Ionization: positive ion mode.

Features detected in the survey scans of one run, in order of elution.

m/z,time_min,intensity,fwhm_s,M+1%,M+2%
534.527,15.17,2.3e1,7,-,-
535.522,15.17,1.3e1,4,-,-
658.630,15.17,1.1e1,3,-,-
178.995,15.17,9.1e0,5,-,-
550.536,15.18,2.2e1,4,-,-
651.667,15.18,7.1e0,3,-,-
181.995,15.18,5.9e0,5,-,-
125.971,15.19,8.6e0,7,-,-
471.495,15.19,7.1e0,5,-,-
313.279,15.20,3.2e1,3,-,-
564.558,15.20,2.5e1,6,-,-
618.614,15.20,2.0e1,4,-,-
632.621,15.20,1.7e1,7,-,-
650.649,15.20,1.5e1,4,-,-
607.605,15.20,1.4e1,7,-,-
113.523,15.20,1.4e1,7,-,-
579.588,15.20,1.2e1,3,-,-
616.598,15.20,1.8e1,5,-,-
492.457,15.20,1.5e1,3,-,-
101.966,15.20,1.4e1,3,-,-
485.291,15.20,1.0e1,3,-,-
110.958,15.20,5.3e0,5,-,-
608.604,15.21,2.3e1,4,-,-
546.512,15.21,1.8e1,6,-,-
247.896,15.21,1.3e1,5,-,-
586.539,15.21,1.2e1,6,-,-
595.596,15.21,1.1e1,5,-,-
282.913,15.21,8.1e0,3,-,-
338.347,15.22,3.6e1,9,-,-
534.507,15.22,2.1e1,3,-,-
610.642,15.22,1.7e1,5,-,-
507.272,15.23,3.4e1,6,-,-
552.550,15.23,2.7e1,4,-,-
146.981,15.23,2.5e1,3,-,-
510.513,15.23,2.5e1,5,-,-
566.579,15.23,2.4e1,6,-,-
137.969,15.23,2.0e1,7,-,-
244.900,15.23,1.7e1,5,-,-
113.970,15.23,1.6e1,3,-,-
603.556,15.23,1.3e1,6,-,-
136.021,15.23,1.0e1,3,-,-
715.198,15.24,1.8e1,5,-,-
581.596,15.24,1.2e1,5,-,-
562.535,15.25,2.4e1,5,-,-
574.544,15.25,1.7e1,9,-,-
602.570,15.25,1.6e1,8,-,-
610.621,15.25,1.5e1,4,-,-
137.965,15.25,1.3e1,7,-,-
579.576,15.25,1.2e1,3,-,-
634.629,15.26,2.4e1,5,-,-
622.633,15.26,2.3e1,2,-,-
167.994,15.26,2.0e1,6,-,-
124.965,15.26,1.2e1,9,-,-
111.282,15.26,1.1e1,2,-,-
580.595,15.26,2.2e1,6,-,-
494.478,15.26,2.2e1,5,-,-
565.562,15.26,2.0e1,4,-,-
596.614,15.26,1.9e1,7,-,-
117.964,15.26,1.9e1,5,-,-
313.914,15.26,1.8e1,5,-,-
113.520,15.26,1.3e1,4,-,-
692.710,15.26,1.0e1,8,-,-
114.017,15.27,2.0e1,20,-,-
551.541,15.27,1.7e1,5,-,-
101.967,15.27,1.6e1,8,-,-
113.516,15.27,1.0e1,5,-,-
592.594,15.28,2.9e1,4,-,-
524.524,15.28,2.6e1,4,-,-
146.988,15.28,2.0e1,4,-,-
103.962,15.28,1.6e1,7,-,-
705.701,15.28,9.1e0,10,-,-
576.556,15.29,2.4e1,6,-,-
149.026,15.29,1.6e1,5,-,-
632.598,15.29,1.3e1,5,-,-
593.287,15.30,3.6e1,5,-,-
606.594,15.30,2.6e1,6,-,-
470.482,15.30,1.2e1,5,-,-
927.254,15.30,1.2e1,4,-,-
558.514,15.30,1.1e1,3,-,-
564.551,15.31,3.7e1,8,-,-
590.575,15.31,2.8e1,5,-,-
632.615,15.31,1.9e1,4,-,-
649.639,15.31,1.5e1,4,-,-
535.506,15.31,1.2e1,3,-,-
554.577,15.31,2.9e1,8,-,-
715.204,15.31,1.6e1,3,-,-
497.506,15.31,1.2e1,5,-,-
102.129,15.32,2.2e1,14,-,-
125.981,15.32,1.2e1,5,-,-
668.601,15.32,9.1e0,5,-,-
313.280,15.33,2.7e1,5,-,-
646.639,15.34,2.0e1,5,-,-
660.653,15.34,1.8e1,6,-,-
549.526,15.34,1.7e1,5,-,-
494.824,15.34,1.7e1,13,-,-
100.072,15.34,7.3e0,5,-,-
610.638,15.35,2.7e1,5,-,-
224.989,15.35,9.3e0,5,-,-
525.537,15.35,9.1e0,4,-,-
679.712,15.35,9.1e0,7,-,-
582.623,15.36,1.6e1,7,-,-
207.020,15.36,1.1e1,3,-,-
102.016,15.36,5.5e0,4,-,-
605.596,15.37,1.6e1,6,-,-
589.578,15.37,1.4e1,3,-,-
694.650,15.37,1.2e1,4,-,-
102.098,15.37,1.0e1,5,-,-
538.539,15.37,3.1e1,5,-,-
692.614,15.37,2.0e1,3,-,-
182.194,15.37,1.8e1,4,-,-
117.964,15.37,1.6e1,5,-,-
654.615,15.37,1.1e1,6,-,-
513.511,15.37,1.0e1,5,-,-
522.509,15.38,2.7e1,5,-,-
658.642,15.38,1.5e1,3,-,-
614.579,15.38,1.4e1,6,-,-
142.993,15.39,3.6e1,26,-,-
564.559,15.39,3.2e1,5,-,-
563.521,15.39,2.3e1,6,-,-
103.962,15.39,1.9e1,21,-,-
648.654,15.39,1.9e1,4,-,-
589.551,15.39,1.4e1,5,-,-
507.274,15.40,3.4e1,7,-,-
540.558,15.40,3.2e1,6,-,-
536.526,15.40,3.1e1,8,-,-
520.495,15.40,2.4e1,3,-,-
167.991,15.40,1.6e1,7,-,-
689.678,15.40,1.0e1,6,-,-
515.397,15.40,9.1e0,4,-,-
676.664,15.41,1.5e1,4,-,-
102.513,15.41,9.1e0,6,-,-
101.012,15.42,3.1e1,25,-,-
562.542,15.42,3.0e1,11,-,-
666.674,15.42,1.8e1,5,-,-
609.608,15.42,1.8e1,4,-,-
678.699,15.42,1.0e1,3,-,-
493.440,15.42,7.1e0,7,-,-
553.560,15.42,1.7e1,6,-,-
597.625,15.42,1.4e1,3,-,-
544.504,15.42,1.2e1,4,-,-
714.695,15.42,7.3e0,4,-,-
632.635,15.43,2.1e1,5,-,-
156.994,15.43,1.8e1,6,-,-
616.570,15.43,1.7e1,5,-,-
149.032,15.43,1.1e1,4,-,-
167.996,15.43,9.1e0,4,-,-
548.533,15.44,3.0e1,6,-,-
113.967,15.44,1.2e1,6,-,-
285.923,15.44,1.2e1,4,-,-
101.972,15.44,1.1e1,5,-,-
594.606,15.45,2.6e1,5,-,-
588.541,15.45,2.3e1,7,-,-
579.573,15.45,1.7e1,4,-,-
182.190,15.45,9.1e0,5,-,-
170.102,15.45,8.1e0,4,-,-
536.533,15.46,3.4e1,7,-,-
101.511,15.46,2.9e1,3,-,-
532.499,15.46,2.1e1,3,-,-
102.132,15.46,1.9e1,9,-,-
575.534,15.46,1.8e1,4,-,-
547.495,15.46,1.5e1,6,-,-
535.516,15.46,1.1e1,6,-,-
526.541,15.47,3.2e1,4,-,-
565.557,15.47,2.5e1,6,-,-
523.512,15.47,1.9e1,6,-,-
541.560,15.47,1.4e1,6,-,-
136.028,15.47,1.2e1,12,-,-
273.173,15.47,9.1e0,4,-,-
185.991,15.47,8.1e0,6,-,-
736.663,15.47,6.1e0,4,-,-
520.502,15.48,2.3e1,6,-,-
658.649,15.48,2.0e1,3,-,-
577.549,15.48,2.0e1,4,-,-
563.546,15.48,1.9e1,5,-,-
610.623,15.48,2.8e1,5,-,-
146.985,15.48,2.6e1,16,-,-
604.594,15.48,2.5e1,9,-,-
688.686,15.48,2.1e1,6,-,-
591.584,15.48,1.5e1,6,-,-
102.509,15.48,1.3e1,8,-,-
560.533,15.49,3.0e1,5,-,-
101.509,15.49,2.6e1,6,-,-
284.915,15.50,3.5e1,15,-,-
508.490,15.50,2.5e1,4,-,-
635.635,15.50,2.4e1,3,-,-
620.625,15.50,2.1e1,4,-,-
624.649,15.50,2.0e1,6,-,-
195.997,15.50,4.1e0,3,-,-
510.515,15.51,2.5e1,4,-,-
596.618,15.51,2.1e1,5,-,-
178.994,15.51,8.1e0,9,-,-
145.962,15.52,3.2e1,10,-,-
608.626,15.52,3.0e1,16,-,-
535.502,15.52,2.0e1,4,-,-
628.593,15.52,1.8e1,6,-,-
512.521,15.52,1.6e1,6,-,-
703.700,15.52,1.0e1,3,-,-
545.490,15.52,9.8e0,3,-,-
522.503,15.53,2.6e1,6,-,-
470.477,15.53,9.1e0,4,-,-
641.680,15.53,5.1e0,5,-,-
602.575,15.53,2.9e1,5,-,-
638.654,15.53,2.3e1,7,-,-
625.662,15.53,2.0e1,8,-,-
678.686,15.53,1.7e1,4,-,-
182.193,15.53,1.4e1,3,-,-
623.643,15.53,1.4e1,3,-,-
511.529,15.53,1.4e1,4,-,-
601.580,15.53,1.2e1,5,-,-
514.529,15.53,1.0e1,4,-,-
592.588,15.54,3.9e1,16,-,-
524.526,15.54,3.3e1,10,-,-
604.587,15.54,3.1e1,3,-,-
525.520,15.54,2.2e1,4,-,-
498.517,15.54,2.2e1,5,-,-
539.551,15.54,1.6e1,6,-,-
110.022,15.54,1.4e1,16,-,-
112.966,15.54,8.6e0,4,-,-
115.965,15.55,3.4e1,4,-,-
594.611,15.55,3.0e1,3,-,-
636.658,15.55,2.8e1,10,-,-
626.670,15.55,1.5e1,4,-,-
546.502,15.55,1.5e1,3,-,-
497.499,15.55,9.2e0,5,-,-
287.915,15.55,6.1e0,6,-,-
207.029,15.55,5.7e0,4,-,-
634.620,15.56,3.1e1,4,-,-
114.020,15.56,1.7e1,6,-,-
542.586,15.56,1.3e1,2,-,-
646.636,15.57,2.7e1,12,-,-
244.892,15.57,1.7e1,3,-,-
700.685,15.57,1.3e1,5,-,-
668.623,15.57,1.0e1,4,-,-
538.535,15.58,3.7e1,5,-,-
540.559,15.58,3.0e1,8,-,-
523.511,15.58,1.7e1,5,-,-
137.971,15.58,1.1e1,5,-,-
568.581,15.59,2.8e1,12,37,-
142.994,15.59,2.5e1,5,-,-
577.563,15.59,2.3e1,5,-,-
549.527,15.59,2.1e1,10,-,-
603.576,15.59,1.8e1,10,-,-
506.467,15.59,1.6e1,10,-,-
183.970,15.59,9.1e0,6,-,-
402.833,15.59,8.1e0,5,-,-
464.428,15.59,7.1e0,5,-,-
245.887,15.59,3.7e1,4,-,-
648.645,15.59,2.7e1,3,52,85
548.531,15.59,2.7e1,4,-,-
556.587,15.59,1.7e1,4,-,-
686.670,15.59,1.3e1,7,-,-
223.998,15.60,3.7e1,4,-,-
596.616,15.60,2.2e1,4,-,-
496.503,15.60,2.1e1,4,-,-
484.483,15.60,2.1e1,4,-,-
572.513,15.60,2.0e1,4,-,-
553.551,15.60,1.9e1,9,-,-
704.705,15.60,1.6e1,6,-,-
569.601,15.60,1.1e1,6,-,-
562.544,15.61,3.3e1,12,-,-
644.629,15.61,2.1e1,9,-,-
313.279,15.61,2.0e1,3,-,-
512.524,15.62,2.2e1,4,-,-
657.624,15.62,1.4e1,4,-,-
241.890,15.62,1.1e1,3,-,-
538.542,15.64,3.9e1,7,-,-
636.649,15.64,3.0e1,8,-,-
101.511,15.64,2.6e1,14,-,-
616.578,15.64,2.4e1,5,-,-
532.484,15.64,1.4e1,4,-,-
581.591,15.64,1.8e1,6,-,-
674.658,15.64,1.8e1,9,-,-
244.887,15.64,1.5e1,4,-,-
718.725,15.64,1.4e1,8,-,-
313.918,15.64,1.2e1,5,-,-
583.620,15.64,9.6e0,4,-,-
622.628,15.65,3.6e1,9,-,-
635.636,15.65,2.0e1,10,-,-
165.995,15.66,3.1e1,4,-,-
650.661,15.66,2.6e1,6,-,-
574.537,15.66,2.3e1,8,-,-
183.967,15.66,1.1e1,6,-,-
526.547,15.67,2.3e1,3,-,-
498.513,15.67,1.6e1,3,-,-
928.240,15.67,1.1e1,6,-,-
637.672,15.68,2.0e1,4,-,-
546.521,15.68,1.8e1,6,-,-
273.176,15.68,1.5e1,4,-,-
716.222,15.68,1.5e1,4,-,-
680.697,15.68,1.4e1,5,-,-
661.655,15.68,1.2e1,4,-,-
561.521,15.69,1.7e1,6,-,-
528.548,15.69,1.3e1,4,-,-
102.509,15.69,6.1e0,3,-,-
606.609,15.69,3.7e1,17,-,-
631.606,15.69,1.6e1,10,-,-
677.669,15.69,1.4e1,3,-,-
612.647,15.69,1.2e1,6,-,-
597.651,15.69,1.1e1,6,-,-
496.486,15.70,2.6e1,6,-,-
619.606,15.70,2.2e1,3,-,-
690.690,15.70,2.2e1,4,-,-
593.584,15.70,1.9e1,3,-,-
413.286,15.70,1.9e1,7,-,-
547.500,15.70,1.6e1,5,-,-
514.542,15.70,1.5e1,2,-,-
500.511,15.70,1.3e1,4,-,-
554.574,15.71,3.9e1,10,-,-
508.507,15.71,2.7e1,10,-,-
142.995,15.71,2.1e1,18,-,-
654.614,15.71,1.4e1,3,-,-
137.971,15.71,1.2e1,3,-,-
301.153,15.71,1.0e1,6,-,-
393.316,15.71,9.1e0,4,-,-
599.534,15.71,7.1e0,4,-,-
596.613,15.72,3.3e1,3,-,-
618.607,15.72,3.2e1,11,-,-
494.477,15.72,1.8e1,8,-,-
928.249,15.72,1.2e1,4,-,-
518.466,15.72,1.1e1,4,-,-
186.989,15.73,3.9e1,6,-,-
642.622,15.73,2.1e1,5,-,-
841.553,15.74,2.9e1,6,-,-
674.668,15.74,2.7e1,3,67,-
607.605,15.74,2.1e1,12,-,-
692.747,15.74,1.1e1,6,-,-
526.532,15.75,3.4e1,3,-,-
145.963,15.75,2.2e1,5,-,-
484.495,15.75,1.1e1,5,-,-
583.631,15.75,9.2e0,5,-,-
742.717,15.75,7.1e0,6,-,-
550.538,15.75,3.7e1,4,-,-
102.132,15.75,2.6e1,6,-,-
664.675,15.75,2.5e1,3,-,-
534.518,15.75,2.4e1,4,-,-
568.587,15.76,3.7e1,7,-,-
614.574,15.76,2.8e1,6,-,-
569.609,15.76,2.2e1,5,-,-
182.193,15.76,1.7e1,2,-,-
183.969,15.76,8.3e0,5,-,-
720.737,15.76,8.1e0,4,-,-
618.613,15.77,3.4e1,5,-,-
539.535,15.77,2.1e1,5,-,-
535.517,15.77,1.7e1,3,-,-
229.147,15.77,7.1e0,3,-,-
610.623,15.78,3.5e1,5,-,-
567.582,15.78,2.0e1,6,-,-
482.473,15.78,1.5e1,9,-,-
548.524,15.79,3.6e1,7,-,-
604.590,15.79,3.6e1,6,-,-
616.603,15.79,2.9e1,5,-,-
339.348,15.79,2.8e1,3,-,-
406.335,15.79,2.8e1,7,-,-
512.524,15.79,2.4e1,5,-,-
667.714,15.79,1.1e1,4,-,-
540.551,15.80,3.4e1,6,-,-
634.641,15.80,3.0e1,5,-,-
638.651,15.80,2.6e1,6,-,-
182.198,15.80,1.9e1,4,-,-
223.998,15.80,3.2e1,5,-,-
145.958,15.80,2.2e1,8,-,-
484.501,15.80,1.8e1,6,-,-
538.543,15.81,3.9e1,4,-,-
660.647,15.81,2.7e1,8,-,-
652.676,15.81,2.2e1,4,-,-
117.966,15.81,8.1e0,6,-,-
124.085,15.81,5.1e0,3,-,-
492.458,15.82,1.4e1,3,-,-
653.592,15.82,9.0e0,3,-,-
604.597,15.83,3.5e1,5,-,-
146.986,15.83,3.3e1,19,-,-
624.644,15.83,3.1e1,3,-,-
105.959,15.83,1.2e1,2,-,-
533.483,15.83,1.0e1,4,-,-
138.976,15.83,9.7e0,4,-,-
576.563,15.84,3.7e1,6,-,-
103.959,15.84,2.3e1,15,-,-
532.494,15.84,2.2e1,7,-,-
520.503,15.84,2.1e1,3,-,-
609.634,15.84,2.0e1,5,-,-
186.980,15.85,3.3e1,5,-,-
620.612,15.86,3.6e1,8,-,-
540.545,15.86,3.4e1,4,-,-
101.009,15.86,1.7e1,7,-,-
138.980,15.86,1.6e1,4,-,-
582.608,15.86,3.2e1,7,-,-
558.514,15.86,2.0e1,7,-,-
136.027,15.86,1.4e1,5,-,-
100.968,15.86,1.0e1,3,-,-
705.731,15.86,9.3e0,6,-,-
602.581,15.87,2.7e1,6,-,-
506.475,15.87,1.4e1,3,-,-
399.305,15.87,1.2e1,3,-,-
494.811,15.87,9.1e0,5,-,-
616.595,15.88,3.3e1,5,-,-
591.570,15.88,3.1e1,4,-,-
553.548,15.88,2.5e1,4,-,-
663.656,15.88,2.1e1,3,-,-
640.690,15.88,1.3e1,4,-,-
602.568,15.89,2.9e1,8,-,-
